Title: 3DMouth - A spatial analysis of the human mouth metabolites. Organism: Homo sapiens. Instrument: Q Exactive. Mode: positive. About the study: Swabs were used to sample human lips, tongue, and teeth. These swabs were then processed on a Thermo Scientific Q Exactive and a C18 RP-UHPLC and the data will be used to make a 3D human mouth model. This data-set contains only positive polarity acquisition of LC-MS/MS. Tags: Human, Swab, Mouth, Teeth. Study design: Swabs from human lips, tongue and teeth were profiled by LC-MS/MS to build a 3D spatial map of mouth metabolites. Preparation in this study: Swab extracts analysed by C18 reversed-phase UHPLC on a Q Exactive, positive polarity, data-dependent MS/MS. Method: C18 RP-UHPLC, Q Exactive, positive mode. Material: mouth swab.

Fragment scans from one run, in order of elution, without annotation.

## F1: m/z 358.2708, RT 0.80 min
strong (>30%): 114.0915 158.1196
medium (5-30%): 115.0961 123.0932 229.1946
weak (<5%): 219.1149 260.1161

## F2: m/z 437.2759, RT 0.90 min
strong (>30%): 114.0915 158.1195 193.0970 231.0850
medium (5-30%): 115.0961 194.1003 245.1892 437.2777
weak (<5%): 159.1225 231.0640

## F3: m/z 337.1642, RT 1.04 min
strong (>30%): 337.1645
medium (5-30%): 114.0928
weak (<5%): 84.0455 253.1673 315.8876

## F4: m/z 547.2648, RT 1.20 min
strong (>30%): 158.1175 277.1154
medium (5-30%): 114.0929 278.1175
weak (<5%): 155.0716 262.9010 293.1411 296.6893 447.3211

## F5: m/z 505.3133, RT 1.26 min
strong (>30%): 114.0931 158.1199 505.3104
medium (5-30%): 155.0724 159.1230 173.0827 261.1369 308.3117 372.2341
weak (<5%): 93.0344

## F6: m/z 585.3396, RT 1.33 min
strong (>30%): 114.0915 158.1174 219.0763 341.1608 585.3376
medium (5-30%): 123.0916 159.1226 193.0967 245.1895 342.1624

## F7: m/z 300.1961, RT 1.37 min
strong (>30%): 89.0602 133.0859 149.0709 193.0969 283.1746
medium (5-30%): 107.0717 114.0915 148.0040 177.1123 255.1336

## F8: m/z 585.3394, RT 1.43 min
strong (>30%): 114.0916 158.1175 219.0762 341.1604 585.3387
medium (5-30%): 123.0918 159.1211 193.0971 245.1863 342.1642

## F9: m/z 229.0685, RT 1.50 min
strong (>30%): 114.0916 197.0420 229.0682
medium (5-30%): 84.9601 192.9137 198.0476 200.9213 203.0249 210.9245 218.9330

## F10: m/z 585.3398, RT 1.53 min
strong (>30%): 114.0916 158.1175 219.0762 341.1603 585.3383
medium (5-30%): 123.0918 159.1212 193.0970 245.1868 342.1638

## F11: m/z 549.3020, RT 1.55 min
strong (>30%): 114.0916 158.1175
medium (5-30%): 159.1212 173.0833 219.0760 306.1440 549.3000

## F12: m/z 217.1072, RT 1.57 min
strong (>30%): 111.0443 114.0916 155.0702 173.0809 194.9434 217.1097
medium (5-30%): 83.0497 101.0601 129.0547 162.1487

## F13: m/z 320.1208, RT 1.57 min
strong (>30%): 114.0916 158.1177
medium (5-30%): 129.0538 214.0615 232.0726 261.1339 262.1391
weak (<5%): 115.0959 233.0742 303.0981

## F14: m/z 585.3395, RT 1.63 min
strong (>30%): 114.0916 158.1173 219.0762 341.1608
medium (5-30%): 123.0932 159.1207 193.0968 342.1635 585.3392
weak (<5%): 245.1888

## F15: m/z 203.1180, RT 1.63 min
strong (>30%): 111.0443 129.0546 203.1207
medium (5-30%): 83.0497 101.0600 114.0930 147.0651 149.0710 175.0890
weak (<5%): 139.9837

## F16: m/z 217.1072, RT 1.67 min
strong (>30%): 111.0442 155.0701 173.0807 217.1099
medium (5-30%): 83.0496 101.0600 114.0915 129.0547 156.0735 194.9432

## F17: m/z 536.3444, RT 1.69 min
strong (>30%): 114.0916 158.1175 219.0761 536.3430
medium (5-30%): 159.1231 220.0794 245.1900 292.1653 293.1722
weak (<5%): 463.2609

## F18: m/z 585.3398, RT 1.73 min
strong (>30%): 114.0915 158.1175 219.0762 341.1606 585.3391
medium (5-30%): 123.0919 159.1216 193.0972 305.1465 342.1638

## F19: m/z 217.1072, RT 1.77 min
strong (>30%): 155.0702 217.1101
medium (5-30%): 83.0497 101.0601 111.0443 114.0916 129.0547 156.0736 173.0808 194.9433

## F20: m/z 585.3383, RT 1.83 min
strong (>30%): 114.0915 158.1174 219.0762 305.1466 341.1603 585.3378
medium (5-30%): 123.0918 159.1211 193.0970 342.1631

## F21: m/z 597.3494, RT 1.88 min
strong (>30%): 114.0915 158.1174 219.0762 597.3490
medium (5-30%): 159.1210 193.0602 237.0867 245.1857 277.1178 353.1701

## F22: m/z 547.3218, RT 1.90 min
strong (>30%): 114.0916 155.0701 158.1175 547.3220
medium (5-30%): 87.0446 159.1209 303.1434
weak (<5%): 115.0949 156.0736 304.1459

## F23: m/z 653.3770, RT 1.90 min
strong (>30%): 114.0915 158.1174 653.3750
medium (5-30%): 155.0701 159.1209 173.0807 175.0864 193.0998 409.1964
weak (<5%): 176.0921

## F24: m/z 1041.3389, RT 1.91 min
strong (>30%): 313.0568 335.0387 423.0931 463.0855 551.1382 573.1205 701.1661
medium (5-30%): 467.0564 574.1227 702.1708

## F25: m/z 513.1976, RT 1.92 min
strong (>30%): 279.0811
medium (5-30%): 151.0340 173.0183 257.0497 257.0987 259.0750 280.0846
weak (<5%): 173.0808 253.0547 385.0967

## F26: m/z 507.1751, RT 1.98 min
strong (>30%): 273.0640 291.0747
medium (5-30%): 114.0917 158.1197 163.0298 181.0400 274.0714
weak (<5%): 142.0567 288.1725 292.0826

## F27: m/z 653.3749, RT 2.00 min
strong (>30%): 114.0915 158.1174 653.3744
medium (5-30%): 155.0723 159.1210 175.0864 193.0997 409.2037
weak (<5%): 173.0825 222.1620

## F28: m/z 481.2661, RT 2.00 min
strong (>30%): 114.0916 158.1174 237.0866 481.2649
medium (5-30%): 159.1210 193.0999 238.0906 245.1859
weak (<5%): 237.0543 237.0642

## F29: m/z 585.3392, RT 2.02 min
strong (>30%): 114.0916 158.1175 341.1606 585.3387
medium (5-30%): 123.0918 149.0709 159.1211 193.0970 219.0762 342.1640

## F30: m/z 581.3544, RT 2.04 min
strong (>30%): 114.0916 158.1175 237.0867 581.3539
medium (5-30%): 159.1210 193.0607 219.0763 238.0900 245.1855 319.1646

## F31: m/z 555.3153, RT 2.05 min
strong (>30%): 289.1518
medium (5-30%): 145.0735 189.0633 290.1551

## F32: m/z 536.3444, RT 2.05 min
strong (>30%): 114.0915 158.1174 219.0762 292.1651 536.3437
medium (5-30%): 159.1211 220.0795 245.1853 293.1682
weak (<5%): 115.0951

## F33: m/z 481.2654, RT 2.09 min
strong (>30%): 114.0916 158.1175 237.0867 481.2669
medium (5-30%): 159.1212 193.0970 238.0900 245.1855
weak (<5%): 115.0949 194.0999

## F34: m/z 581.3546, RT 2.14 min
strong (>30%): 114.0915 158.1174 237.0867 581.3537
medium (5-30%): 159.1209 193.0606 193.0967 219.0756 238.0903 245.1857

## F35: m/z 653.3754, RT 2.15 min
strong (>30%): 114.0916 158.1175 175.0865 653.3750
medium (5-30%): 155.0701 159.1211 173.0809 193.0972 409.1967
weak (<5%): 176.0905

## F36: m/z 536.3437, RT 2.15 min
strong (>30%): 114.0916 158.1175 219.0762 292.1652 536.3439
medium (5-30%): 159.1210 220.0795 245.1855 293.1684
weak (<5%): 463.2551

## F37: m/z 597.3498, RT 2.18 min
strong (>30%): 114.0916 158.1175 597.3489
medium (5-30%): 159.1210 219.0762 237.0867 245.1857 277.1182 353.1701 354.1738

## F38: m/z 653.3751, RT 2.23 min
strong (>30%): 114.0931 158.1199 653.3749
medium (5-30%): 155.0726 159.1233 173.0835 175.0893 193.1003 409.1963
weak (<5%): 115.0966

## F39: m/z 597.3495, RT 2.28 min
strong (>30%): 114.0915 158.1175 597.3495
medium (5-30%): 159.1213 193.0604 219.0761 237.0867 245.1857 277.1180 353.1704

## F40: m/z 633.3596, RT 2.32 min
strong (>30%): 114.0915 158.1174 633.3584
medium (5-30%): 155.0701 159.1208 173.0807 389.1802
weak (<5%): 111.0443 217.1067 390.1837

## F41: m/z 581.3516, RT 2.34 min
strong (>30%): 114.0915 158.1174 237.0866 581.3533
medium (5-30%): 159.1209 193.0605 238.0897 245.1854 319.1645 337.1752

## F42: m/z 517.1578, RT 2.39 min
strong (>30%): 301.0591 319.0696
medium (5-30%): 302.0624 320.0730
weak (<5%): 203.0226 229.0380 273.0641

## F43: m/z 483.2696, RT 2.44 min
strong (>30%): 167.0813
medium (5-30%): 83.0860 149.0708 168.0849 249.1593
weak (<5%): 121.0760 123.0916 193.0968 250.1627

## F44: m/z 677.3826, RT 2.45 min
strong (>30%): 114.0915 155.0701 158.1174 677.3843
medium (5-30%): 159.1208 173.0807 217.1068 433.2062
weak (<5%): 111.0442 156.0734

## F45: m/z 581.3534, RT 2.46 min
strong (>30%): 114.0916 158.1174 237.0867 581.3537
medium (5-30%): 159.1208 193.0607 238.0896 245.1851 319.1644 337.1751

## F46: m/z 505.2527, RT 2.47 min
strong (>30%): 239.0886
medium (5-30%): 158.1174 240.0919 289.1516 290.1548 309.0404
weak (<5%): 89.0601 114.0915 123.0917 145.0754

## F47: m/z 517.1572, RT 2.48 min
strong (>30%): 301.0590 319.0695
medium (5-30%): 302.0623 320.0730
weak (<5%): 114.0914 229.0378 273.0641

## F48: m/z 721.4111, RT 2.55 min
strong (>30%): 114.0916 158.1175 721.4108
medium (5-30%): 155.0702 159.1209 173.0808 217.1069
weak (<5%): 111.0443 389.1801 477.2322

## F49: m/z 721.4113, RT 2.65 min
strong (>30%): 114.0915 158.1174 721.4105
medium (5-30%): 155.0701 159.1208 173.0809 217.1066
weak (<5%): 111.0442 389.1800 477.2320

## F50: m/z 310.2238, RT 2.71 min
strong (>30%): 265.1656
medium (5-30%): 75.1003 99.0444 100.0760 135.0914 193.0970 211.1075 248.1391 266.1688
weak (<5%): 114.0915

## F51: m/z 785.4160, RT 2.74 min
strong (>30%): 114.0916 158.1175 785.4167
medium (5-30%): 155.0701 159.1213 173.0809 217.1075 219.0762 325.1390 541.2363

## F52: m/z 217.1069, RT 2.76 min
strong (>30%): 111.0443 155.0701 173.0807 217.1068
medium (5-30%): 83.0497 89.0602 101.0600 129.0546 174.0841 175.0500

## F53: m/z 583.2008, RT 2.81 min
strong (>30%): 303.0947
medium (5-30%): 304.0979
weak (<5%): 193.0973

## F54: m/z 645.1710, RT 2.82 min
strong (>30%): 163.0277 191.0226 365.0652
medium (5-30%): 119.0018 158.1174 181.0382 192.0259 209.0331 366.0686 383.0759

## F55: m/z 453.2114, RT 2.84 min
strong (>30%): 453.2109
medium (5-30%): 239.0887 293.1369 331.1260 337.1266 338.1299
weak (<5%): 114.0916 145.0735 158.1174 287.1361

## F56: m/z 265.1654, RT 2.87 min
strong (>30%): 75.1003 100.0761 114.0916 245.1857 248.1390
medium (5-30%): 123.0932 129.0546 149.0708 167.0813 192.0767

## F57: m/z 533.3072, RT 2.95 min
strong (>30%): 89.0601 103.0756 133.0858 147.1014 193.0969
medium (5-30%): 149.0708 177.1119 194.1004 385.2423 533.3062

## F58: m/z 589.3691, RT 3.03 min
strong (>30%): 114.0915 155.0701 158.1174 589.3687
medium (5-30%): 129.0910 159.1209 345.1902
weak (<5%): 101.0601 156.0736 346.1935

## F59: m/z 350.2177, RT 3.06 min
strong (>30%): 111.0442 155.0701 173.0807 217.1068 333.1539
medium (5-30%): 129.0546 185.0808 218.1102 227.0911 334.1573

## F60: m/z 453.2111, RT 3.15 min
strong (>30%): 453.2104
medium (5-30%): 114.0915 158.1195 293.1369 331.1260 337.1265 338.1293
weak (<5%): 155.0721 173.0808 217.1104

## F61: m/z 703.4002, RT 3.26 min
strong (>30%): 114.0916 158.1175 703.3999
medium (5-30%): 155.0701 159.1210 459.2219
weak (<5%): 115.0948 156.0733 173.0807 460.2250

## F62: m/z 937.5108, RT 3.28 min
strong (>30%): 114.0915 158.1174
medium (5-30%): 155.0701 159.1209 173.0806 217.1067 937.5101
weak (<5%): 111.0442 156.0735 261.1330

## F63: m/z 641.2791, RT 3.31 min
strong (>30%): 641.2786
medium (5-30%): 493.2157 519.1938
weak (<5%): 114.0929 345.1570 405.1661 431.1493 475.2115 494.2290 520.1967

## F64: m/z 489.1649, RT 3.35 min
strong (>30%): 251.0798 273.0641 361.1164 489.1642
medium (5-30%): 163.0276 181.0380 252.0830 255.0533 291.0747 362.1200

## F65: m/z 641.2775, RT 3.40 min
strong (>30%): 641.2784
medium (5-30%): 519.1943 520.1965
weak (<5%): 114.0925 293.1411 337.1330 345.1518 493.2139 494.2267 521.2079

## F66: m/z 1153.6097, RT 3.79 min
strong (>30%): 114.0915 155.0701 158.1174
medium (5-30%): 111.0443 159.1209 173.0807 217.1067 1153.6095
weak (<5%): 83.0497 156.0735

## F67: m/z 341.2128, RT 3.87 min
strong (>30%): 89.0601 103.0756 133.0858
medium (5-30%): 104.0789 147.1014 149.0706 177.1122 270.1207
weak (<5%): 87.0444 90.0635

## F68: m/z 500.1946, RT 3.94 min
strong (>30%): 219.0762 268.0831
medium (5-30%): 155.0701 163.0275 217.1067 220.0795 221.0815 252.0934 269.0854 273.0638

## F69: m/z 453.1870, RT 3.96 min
strong (>30%): 155.0701 173.0807 219.0761
medium (5-30%): 111.0442 217.1068 220.0794 237.0865 261.1329 281.1128 453.1851

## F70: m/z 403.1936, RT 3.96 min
strong (>30%): 155.0701
medium (5-30%): 83.0496 111.0443 127.0754 129.0547 156.0734 187.0963
weak (<5%): 103.0756 115.0756 359.1700

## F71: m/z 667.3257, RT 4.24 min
strong (>30%): 155.0701 173.0808 217.1068 433.2060
medium (5-30%): 111.0443 129.0546 156.0735 200.2371 389.1801 649.3046

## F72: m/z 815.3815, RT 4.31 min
strong (>30%): 155.0701 173.0808 193.0970 217.1069 259.1074
medium (5-30%): 111.0443 149.0708 213.1020 365.1700 433.2063

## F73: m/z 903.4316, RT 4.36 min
strong (>30%): 155.0701 173.0807 217.1067
medium (5-30%): 111.0442 149.0708 193.0969 259.1073 365.1702 433.2063 649.3057

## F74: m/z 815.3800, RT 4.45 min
strong (>30%): 155.0701 173.0807 217.1068 259.1074
medium (5-30%): 111.0442 149.0708 193.0970 365.1702 389.1799 433.2063

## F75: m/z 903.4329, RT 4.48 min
strong (>30%): 155.0701 173.0807 217.1068 259.1073
medium (5-30%): 111.0442 149.0708 193.0970 261.1329 365.1701 433.2062

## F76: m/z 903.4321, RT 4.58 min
strong (>30%): 155.0701 173.0808 217.1068 259.1074
medium (5-30%): 111.0443 149.0709 193.0971 365.1704 433.2065 649.3058

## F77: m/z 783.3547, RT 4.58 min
strong (>30%): 111.0443 155.0701 173.0807 217.1068 401.1801 617.2798
medium (5-30%): 129.0546 149.0708 259.1074 783.3530

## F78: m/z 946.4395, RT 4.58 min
strong (>30%): 155.0701 217.1068
medium (5-30%): 111.0443 128.0707 149.0709 173.0807 192.0765 219.0763 365.1703 408.1761

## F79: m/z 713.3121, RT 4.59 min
strong (>30%): 155.0701 173.0808 217.1068 219.0762
medium (5-30%): 107.0705 111.0443 156.0735 261.1329 281.1127 433.2065

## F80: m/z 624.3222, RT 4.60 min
strong (>30%): 113.0599 155.0701 217.1068 433.2065
medium (5-30%): 103.0757 111.0442 173.0807 225.0426 261.1328 329.1587

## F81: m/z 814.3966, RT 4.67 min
strong (>30%): 155.0701 173.0807 217.1068 259.1073 797.3689
medium (5-30%): 111.0443 156.0734 193.0970 433.2061 798.3723

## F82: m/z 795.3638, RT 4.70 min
strong (>30%): 155.0701 173.0807 217.1068
medium (5-30%): 111.0442 129.0547 156.0735 259.1073 389.1802 433.2064 434.2101

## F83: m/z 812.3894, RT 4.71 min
strong (>30%): 155.0701 173.0808 217.1069 433.2065
medium (5-30%): 111.0443 259.1073 389.1803 434.2094 649.3063 797.3690

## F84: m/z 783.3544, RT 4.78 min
strong (>30%): 111.0443 155.0701 173.0807 217.1068 259.1074 365.1702 401.1802
medium (5-30%): 129.0546 185.0806 193.0970

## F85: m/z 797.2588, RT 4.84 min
strong (>30%): 251.0798 361.1165
medium (5-30%): 155.0700 163.0275 252.0828 273.0640 317.0899 362.1198 471.1531
weak (<5%): 472.1567

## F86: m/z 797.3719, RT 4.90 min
strong (>30%): 155.0701 259.1073
medium (5-30%): 111.0442 173.0807 193.0970 217.1068 231.1124 260.1106 303.1334 797.3691

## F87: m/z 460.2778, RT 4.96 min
strong (>30%): 103.0757 147.1014
medium (5-30%): 104.0790 135.0471 147.0471 181.0709 207.0865 251.1125
weak (<5%): 109.0318 208.0877

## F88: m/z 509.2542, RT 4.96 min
strong (>30%): 509.2568
weak (<5%): 155.0701 257.1357 301.1613

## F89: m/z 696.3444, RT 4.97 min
strong (>30%): 155.0701 217.1068 649.3056
medium (5-30%): 83.0497 111.0442 156.0735 173.0807 218.1101 650.3091
weak (<5%): 433.2066

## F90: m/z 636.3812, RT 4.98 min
strong (>30%): 103.0757
medium (5-30%): 104.0789 147.0471 147.1014 191.0731 207.0865 251.1125
weak (<5%): 89.0601 95.0163 115.0755

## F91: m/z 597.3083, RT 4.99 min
strong (>30%): 597.3093
weak (<5%): 89.0602 103.0757 111.0444 129.0925 155.0701 173.0807 193.1003 217.1101 389.2153

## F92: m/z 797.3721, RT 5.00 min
strong (>30%): 155.0702 259.1075
medium (5-30%): 111.0443 149.0708 173.0808 193.0971 217.1069 303.1336 433.2064 797.3702

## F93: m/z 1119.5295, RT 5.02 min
strong (>30%): 155.0701 217.1068 259.1074
medium (5-30%): 111.0443 149.0709 173.0807 193.0970 261.1330 365.1701 433.2062

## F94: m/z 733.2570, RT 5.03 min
strong (>30%): 251.0799 273.0641 361.1165 733.2575
medium (5-30%): 103.0757 155.0701 163.0276 291.0747 362.1200 471.1521

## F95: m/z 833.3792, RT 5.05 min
strong (>30%): 111.0443 155.0701 173.0807 217.1068 833.3766
medium (5-30%): 83.0496 129.0547 156.0735 229.1068 433.2064

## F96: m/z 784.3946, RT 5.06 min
strong (>30%): 155.0702
medium (5-30%): 111.0443 114.0916 156.0736 158.1175 173.0808 217.1068 261.1329 433.2068 693.3319

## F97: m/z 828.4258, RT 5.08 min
strong (>30%): 101.0600 155.0701 217.1068 433.2062
medium (5-30%): 111.0443 156.0736 173.0807 261.1331 317.1590 649.3063

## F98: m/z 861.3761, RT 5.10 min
strong (>30%): 149.0708 155.0701 217.1068 219.0761 365.1701
medium (5-30%): 111.0442 173.0807 193.0970 259.1073 433.2063

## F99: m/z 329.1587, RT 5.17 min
strong (>30%): 113.0599 155.0701
medium (5-30%): 83.0496 111.0442 127.0754 156.0758 329.1590
weak (<5%): 98.9857 129.0562 251.0842

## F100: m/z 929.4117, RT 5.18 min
strong (>30%): 155.0701 217.1069 219.0762
medium (5-30%): 111.0443 156.0735 173.0808 261.1329 389.1802 433.2064 649.3059

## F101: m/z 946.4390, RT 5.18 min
strong (>30%): 155.0701 173.0807 217.1068 219.0761
medium (5-30%): 111.0442 156.0735 261.1328 433.2063 649.3056 929.4108

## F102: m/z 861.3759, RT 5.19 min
strong (>30%): 149.0708 155.0701 193.0970 217.1068 219.0762 259.1073 365.1701
medium (5-30%): 111.0442 173.0807 433.2061

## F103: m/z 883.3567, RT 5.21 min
strong (>30%): 883.3570
medium (5-30%): 155.0701 173.0808 217.1068
weak (<5%): 111.0442 219.0763 389.1802 433.2054 709.3135 735.2937

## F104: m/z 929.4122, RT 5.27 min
strong (>30%): 155.0701 173.0807 217.1068 219.0761
medium (5-30%): 111.0442 156.0735 261.1328 389.1801 433.2063 649.3060

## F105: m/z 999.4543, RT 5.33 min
strong (>30%): 111.0443 155.0701 173.0807 217.1068 259.1073
medium (5-30%): 129.0546 185.0808 193.0970 365.1702 401.1800

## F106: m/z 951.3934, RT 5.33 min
strong (>30%): 951.3932
weak (<5%): 155.0701 473.1972 543.2402 647.2408 689.2991 759.3409 777.3496 907.4044 908.4036

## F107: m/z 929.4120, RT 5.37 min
strong (>30%): 155.0701 217.1068 219.0761
medium (5-30%): 111.0442 156.0734 173.0807 261.1329 281.1127 433.2063 649.3055

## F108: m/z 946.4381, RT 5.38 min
strong (>30%): 155.0701 217.1068 219.0761
medium (5-30%): 111.0442 173.0807 261.1328 281.1127 433.2063 649.3058 929.4109

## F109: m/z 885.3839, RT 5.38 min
strong (>30%): 155.0701 173.0807 217.1068 219.0762
medium (5-30%): 111.0443 156.0736 261.1328 325.1389 389.1803 433.2062

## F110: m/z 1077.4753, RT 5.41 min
strong (>30%): 149.0708 155.0701 217.1068 219.0761 259.1073
medium (5-30%): 111.0442 173.0807 193.0970 365.1701 433.2060

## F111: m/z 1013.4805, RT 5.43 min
strong (>30%): 155.0701 259.1074
medium (5-30%): 111.0442 173.0807 193.0971 217.1068 231.1124 251.0798 303.1334 361.1165

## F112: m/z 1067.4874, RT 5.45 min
strong (>30%): 111.0443 155.0701 173.0807 217.1068
medium (5-30%): 83.0496 129.0546 200.2370 229.1068 401.1802 433.2064

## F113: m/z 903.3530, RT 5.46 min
strong (>30%): 903.3604
medium (5-30%): 155.0702
weak (<5%): 111.0455 156.0760 173.0808 217.1073 259.1111 261.1361 365.1758 433.2141

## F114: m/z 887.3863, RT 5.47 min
strong (>30%): 887.3870
weak (<5%): 155.0719

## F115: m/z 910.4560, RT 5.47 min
strong (>30%): 155.0702
medium (5-30%): 83.0497 111.0443 156.0735 173.0808 217.1069 389.1801 433.2065 865.4052 910.4466

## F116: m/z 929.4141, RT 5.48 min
strong (>30%): 155.0701 217.1069 219.0762
medium (5-30%): 83.0496 111.0443 156.0735 173.0808 261.1330 433.2062 649.3059

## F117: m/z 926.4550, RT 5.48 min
strong (>30%): 155.0701
medium (5-30%): 111.0442 156.0735 173.0807 217.1068 261.1328 433.2062 865.4044 909.4310 910.4347

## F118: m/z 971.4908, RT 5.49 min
strong (>30%): 155.0701
medium (5-30%): 83.0497 111.0443 156.0735 173.0807 217.1068 389.1799 433.2062 953.4557 954.4597
